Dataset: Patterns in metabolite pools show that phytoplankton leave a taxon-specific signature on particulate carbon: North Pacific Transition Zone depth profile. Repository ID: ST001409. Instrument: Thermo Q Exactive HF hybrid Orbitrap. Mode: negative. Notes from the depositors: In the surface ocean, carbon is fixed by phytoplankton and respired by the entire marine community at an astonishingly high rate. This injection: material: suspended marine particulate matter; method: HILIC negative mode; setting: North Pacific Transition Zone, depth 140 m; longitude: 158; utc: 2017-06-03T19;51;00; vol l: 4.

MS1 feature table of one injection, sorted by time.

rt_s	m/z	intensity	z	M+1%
474	196.866	1.4e5	-	-
474	101.023	1.2e5	-	-
474	102.055	1.3e5	-	-
475	145.051	3.3e5	-	-
475	98.024	1.8e5	-	-
475	81.045	1.7e5	-	-
475	111.055	1.7e5	-	-
475	88.003	1.6e5	-	-
475	121.051	1.5e5	-	-
477	61.027	3.4e5	-	-
477	60.974	1.7e5	-	-
478	96.959	1.9e5	-	-
479	256.237	1.1e5	-	-
481	60.974	2.0e5	-	-
481	72.992	1.4e5	-	-
481	136.040	1.3e5	-	-
481	96.008	9.9e4	-	-
482	61.009	2.3e5	-	-
482	117.018	1.5e5	-	-
482	100.039	9.3e4	-	-
483	216.830	1.7e5	-	-
483	129.055	1.1e5	-	-
483	377.143	1.1e5	-	-
485	227.575	2.3e5	-	-
485	134.035	1.1e5	-	-
486	196.866	1.5e5	-	-
487	125.899	3.5e5	-	-
487	82.029	2.1e5	-	-
487	86.024	2.1e5	-	-
487	123.055	1.9e5	-	-
487	91.039	1.3e5	-	-
489	158.008	1.2e5	-	-
490	61.027	3.4e5	-	-
492	143.034	1.2e5	-	-
492	213.073	1.1e5	-	-
493	227.571	2.1e5	-	-
493	140.965	1.4e5	-	-
493	134.960	8.3e4	-	-
494	60.974	2.2e5	-	-
495	115.075	4.5e5	-	-
495	105.935	3.5e5	-	-
495	125.899	3.4e5	-	-
495	190.975	1.6e5	-	-
495	101.023	1.1e5	-	-
496	129.091	1.7e5	-	-
496	239.140	1.0e5	-	-
498	61.004	1.9e5	-	-
499	157.050	2.2e5	-	-
499	326.062	1.7e5	-	-
499	72.992	1.2e5	-	-
501	92.024	2.0e5	-	-
502	256.086	3.0e5	-	-
502	68.013	2.3e5	-	-
502	148.051	1.8e5	-	-
502	120.056	1.8e5	-	-
502	112.998	1.5e5	-	-
502	111.055	1.1e5	-	-
502	256.237	1.1e5	-	-
503	128.035	1.3e5	-	-
503	226.054	9.2e4	-	-
504	138.019	1.1e5	-	-
504	224.045	8.9e4	-	-
505	96.976	1.0e5	-	-
506	61.027	3.3e5	-	-
506	134.035	1.3e5	-	-
508	61.998	2.2e5	-	-
508	302.036	8.4e4	-	-
509	256.785	3.2e5	-	-
509	129.091	1.3e5	-	-
509	100.960	1.1e5	-	-
510	180.827	4.2e5	-	-
510	260.781	2.9e5	-	-
510	61.009	2.1e5	-	-
510	60.979	1.5e5	-	-
510	162.840	1.1e5	-	-
511	313.696	2.1e5	-	-
511	129.055	1.5e5	-	-
511	100.039	9.9e4	-	-
511	184.823	4.1e5	-	-
511	296.689	1.5e5	-	-
511	298.687	1.2e5	-	-
511	150.067	9.3e4	-	-
512	178.844	4.2e5	-	-
512	221.896	1.9e5	-	-
512	304.681	1.8e5	-	-
512	249.970	1.4e5	-	-
513	72.992	1.0e5	-	-
514	61.036	3.1e5	-	-
514	311.698	2.4e5	-	-
514	124.051	1.6e5	-	-
514	61.005	1.5e5	-	-
516	60.974	1.5e5	-	-
517	394.818	3.7e5	-	-
517	124.121	1.3e5	-	-
519	78.881	1.6e5	-	-
520	132.056	4.0e5	-	-
520	94.913	3.1e5	-	-
520	80.954	1.7e5	-	-
520	78.954	1.6e5	-	-
520	76.969	1.2e5	-	-
520	157.051	1.2e5	-	-
520	92.024	2.2e5	-	-
520	171.138	1.3e5	-	-
521	141.922	2.1e5	-	-
521	85.028	1.7e5	-	-
521	80.729	1.2e5	-	-
523	61.027	3.5e5	-	-
523	200.823	2.4e5	-	-
524	60.974	2.4e5	-	-
524	61.037	1.5e5	-	-
524	60.958	1.4e5	-	-
524	89.023	1.3e5	-	-
524	144.921	1.2e5	-	-
525	227.570	2.3e5	-	-
525	301.889	2.3e5	-	-
525	303.887	2.0e5	-	-
526	292.005	3.1e5	-	-
526	267.736	2.2e5	-	-
527	60.957	3.4e5	-	-
527	61.036	2.8e5	-	-
527	128.034	2.6e5	-	-
527	80.929	1.8e5	-	-
527	177.869	1.5e5	-	-
528	138.907	3.1e5	-	-
528	290.007	2.7e5	-	-
528	198.825	1.4e5	-	-
529	61.009	1.6e5	-	-
529	129.091	1.4e5	-	-
529	78.905	1.4e5	-	-
531	158.008	1.1e5	-	-
531	227.572	2.6e5	-	-
531	158.845	1.8e5	-	-
531	78.881	1.7e5	-	-
532	268.732	2.0e5	-	-
532	322.728	1.7e5	-	-
533	162.840	1.3e5	-	-
534	101.023	1.5e5	-	-
535	61.027	3.3e5	-	-
536	136.909	2.5e5	-	-
536	78.931	1.5e5	-	-
538	60.975	1.5e5	-	-
538	78.905	1.3e5	-	-
538	184.823	1.3e5	-	-
539	96.911	3.3e5	-	-
539	78.881	1.7e5	-	-
539	88.003	1.3e5	-	-
539	226.054	1.1e5	-	-
540	76.969	1.6e5	-	-
540	89.023	1.5e5	-	-
540	144.921	1.0e5	-	-
541	143.920	1.6e5	-	-
542	171.139	1.3e5	-	-
542	158.008	1.0e5	-	-
545	61.009	1.4e5	-	-
545	134.960	1.2e5	-	-
545	256.237	8.8e4	-	-
546	180.827	3.7e5	-	-
546	160.842	2.4e5	-	-
546	298.687	2.0e5	-	-
546	60.979	1.9e5	-	-
546	162.840	1.5e5	-	-
547	184.823	3.8e5	-	-
547	65.013	3.6e5	-	-
547	92.024	3.4e5	-	-
547	82.029	3.4e5	-	-
547	82.040	3.3e5	-	-
547	136.051	2.6e5	-	-
547	118.040	2.3e5	-	-
547	110.035	2.2e5	-	-
547	150.067	2.1e5	-	-
547	81.045	1.8e5	-	-
547	303.887	1.7e5	-	-
547	311.698	1.6e5	-	-
547	157.015	1.5e5	-	-
548	131.035	3.7e5	-	-
548	120.056	3.0e5	-	-
548	148.051	2.6e5	-	-
548	123.055	2.5e5	-	-
548	107.024	2.3e5	-	-
548	124.051	2.2e5	-	-
548	171.067	2.2e5	-	-
548	130.040	1.9e5	-	-
548	122.035	1.8e5	-	-
548	159.067	1.8e5	-	-
548	105.045	1.8e5	-	-
548	163.062	1.7e5	-	-
548	121.051	1.7e5	-	-
548	147.067	1.6e5	-	-
548	306.678	1.5e5	-	-
548	186.078	1.5e5	-	-
549	134.035	2.2e5	-	-
549	227.574	1.8e5	-	-
549	313.696	1.5e5	-	-
549	221.896	1.2e5	-	-
549	302.035	1.0e5	-	-
550	256.785	2.8e5	-	-
550	315.694	1.2e5	-	-
550	260.781	2.7e5	-	-
550	65.997	2.1e5	-	-
551	339.905	3.9e5	-	-
551	157.051	1.8e5	-	-
551	129.055	1.1e5	-	-
551	130.983	9.9e4	-	-
552	117.040	2.4e5	-	-
553	304.681	2.6e5	-	-
553	104.985	1.2e5	-	-
555	158.008	1.5e5	-	-
555	302.683	1.5e5	-	-
555	268.740	1.2e5	-	-
556	61.003	3.2e5	-	-
556	212.835	2.6e5	-	-
556	101.035	1.7e5	-	-
556	140.965	1.2e5	-	-
556	91.039	9.6e4	-	-
557	214.833	2.1e5	-	-
557	350.868	1.2e5	-	-
557	60.976	1.2e5	-	-
557	100.960	1.1e5	-	-
558	123.055	1.1e5	-	-
559	261.730	2.5e5	-	-
560	190.975	2.8e5	-	-
560	60.974	1.9e5	-	-
560	160.979	1.7e5	-	-
560	266.741	1.3e5	-	-
560	221.801	1.2e5	-	-
560	148.961	1.1e5	-	-
560	117.018	9.0e4	-	-
560	269.073	8.8e4	-	-
560	223.798	2.3e5	-	-
560	192.972	1.2e5	-	-
560	170.996	9.0e4	-	-
560	116.928	7.9e4	-	-
561	127.896	2.0e5	-	-
562	134.981	3.7e5	-	-
562	124.051	1.2e5	-	-
562	130.983	1.0e5	-	-
563	215.781	4.1e5	-	-
563	61.010	1.7e5	-	-
564	211.786	3.0e5	-	-
564	217.779	1.4e5	-	-
564	101.023	1.0e5	-	-
565	133.984	3.3e5	-	-
565	94.956	2.8e5	-	-
565	85.028	1.7e5	-	-
565	227.570	1.6e5	-	-
565	171.139	1.1e5	-	-
566	115.075	4.0e5	-	-
566	137.940	9.6e4	-	-
566	167.054	7.3e4	-	-
567	61.036	2.2e5	-	-
567	173.828	1.6e5	-	-
567	96.959	1.4e5	-	-
567	226.054	1.2e5	-	-
568	249.971	1.2e5	-	-
569	257.939	1.5e5	-	-
569	60.978	1.0e5	-	-
570	197.808	9.2e4	-	-
570	288.035	8.6e4	-	-
571	135.894	9.7e4	-	-
572	148.051	1.5e5	-	-
572	156.000	1.3e5	-	-
572	170.833	1.1e5	-	-
573	60.957	2.1e5	-	-
573	82.040	1.4e5	-	-
573	134.035	1.2e5	-	-
573	60.979	1.2e5	-	-
573	165.019	1.0e5	-	-
573	129.091	9.8e4	-	-
573	150.067	8.3e4	-	-
573	213.073	7.3e4	-	-
574	132.056	4.3e5	-	-
574	109.040	2.8e5	-	-
574	60.948	2.6e5	-	-
574	145.051	2.5e5	-	-
574	131.036	2.1e5	-	-
574	130.040	1.6e5	-	-
574	171.067	1.6e5	-	-
574	133.051	1.6e5	-	-
574	186.078	1.2e5	-	-
574	163.062	8.8e4	-	-
575	120.056	2.0e5	-	-
575	157.051	1.5e5	-	-
575	124.051	1.2e5	-	-
575	121.051	1.1e5	-	-
576	136.891	1.9e5	-	-
577	86.024	1.2e5	-	-
577	184.007	8.9e4	-	-
578	286.038	1.4e5	-	-
578	61.009	9.7e4	-	-
578	123.055	8.6e4	-	-
579	158.008	7.2e4	-	-
580	138.019	8.4e4	-	-
580	143.034	6.0e4	-	-
581	150.950	3.7e5	-	-
581	74.961	9.2e4	-	-
582	96.953	1.4e5	-	-
582	162.842	7.9e4	-	-
582	154.944	6.5e4	-	-
582	198.799	5.7e4	-	-
583	135.894	8.6e4	-	-
583	117.018	7.5e4	-	-
584	174.839	1.9e5	-	-
585	227.569	1.3e5	-	-
585	210.938	7.5e4	-	-
585	302.035	5.1e4	-	-
586	72.992	1.1e5	-	-
586	96.008	6.1e4	-	-
588	138.859	1.6e5	-	-
588	61.010	1.1e5	-	-
588	157.051	9.6e4	-	-
588	213.073	5.4e4	-	-
589	151.951	1.3e5	-	-
589	60.957	1.2e5	-	-
589	86.024	1.0e5	-	-
589	152.947	2.3e5	-	-
589	95.957	1.2e5	-	-
589	226.907	1.0e5	-	-
589	304.004	9.8e4	-	-
589	76.969	7.2e4	-	-
589	135.006	4.5e4	-	-
590	108.936	1.3e5	-	-
590	96.920	7.0e4	-	-
590	110.035	6.6e4	-	-
591	176.836	1.0e5	-	-
592	197.808	6.0e4	-	-
593	120.954	3.0e5	-	-
593	228.904	1.1e5	-	-
593	136.051	8.1e4	-	-
593	153.948	6.3e4	-	-
594	205.849	6.3e4	-	-
594	226.054	5.4e4	-	-
595	225.813	1.8e5	-	-
596	132.056	3.7e5	-	-
596	145.051	2.7e5	-	-
596	130.040	1.9e5	-	-
596	131.036	1.8e5	-	-
596	171.067	1.8e5	-	-
596	157.051	1.4e5	-	-
596	96.953	1.3e5	-	-
596	159.067	1.3e5	-	-
596	118.040	1.1e5	-	-
596	105.045	1.1e5	-	-
596	186.078	9.9e4	-	-
596	121.051	9.3e4	-	-
596	133.051	9.3e4	-	-
596	230.804	7.4e4	-	-
596	123.055	5.5e4	-	-
597	150.950	3.3e5	-	-
597	60.870	2.1e5	-	-
597	227.810	1.5e5	-	-
597	169.917	1.4e5	-	-
597	122.951	1.4e5	-	-
597	306.001	6.5e4	-	-
597	208.941	5.8e4	-	-
598	228.806	2.5e5	-	-
598	92.024	1.7e5	-	-
598	98.024	8.6e4	-	-
599	186.882	3.0e5	-	-
599	206.846	3.0e5	-	-
599	320.733	1.4e5	-	-
599	207.847	8.9e4	-	-
599	222.815	3.5e5	-	-
599	208.843	1.8e5	-	-
599	322.730	1.1e5	-	-
599	184.894	7.2e4	-	-
599	138.019	6.8e4	-	-
599	192.874	5.8e4	-	-
600	171.139	6.0e4	-	-
600	209.844	5.5e4	-	-
601	223.816	1.1e5	-	-
601	250.836	4.0e4	-	-
602	188.879	3.4e5	-	-
602	100.970	1.2e5	-	-
602	187.883	1.0e5	-	-
602	189.880	9.0e4	-	-
602	96.920	7.5e4	-	-
602	101.023	7.3e4	-	-
602	246.871	5.5e4	-	-
602	165.019	4.6e4	-	-
603	232.870	4.4e4	-	-
604	194.804	4.2e5	-	-
604	155.910	3.9e5	-	-
604	172.911	1.4e5	-	-
604	61.027	9.6e4	-	-
604	96.954	9.1e4	-	-
605	171.914	1.0e5	-	-
605	198.799	7.6e4	-	-
606	142.917	9.9e4	-	-
606	124.051	7.3e4	-	-
606	170.833	5.0e4	-	-
606	74.961	4.3e4	-	-
606	153.948	3.8e4	-	-
607	97.972	4.5e5	-	-
607	318.735	9.7e4	-	-
607	159.905	8.3e4	-	-
607	186.891	4.8e4	-	-
607	101.959	4.1e4	-	-
608	170.913	3.9e5	-	-
608	61.001	3.1e5	-	-
608	157.908	2.5e5	-	-
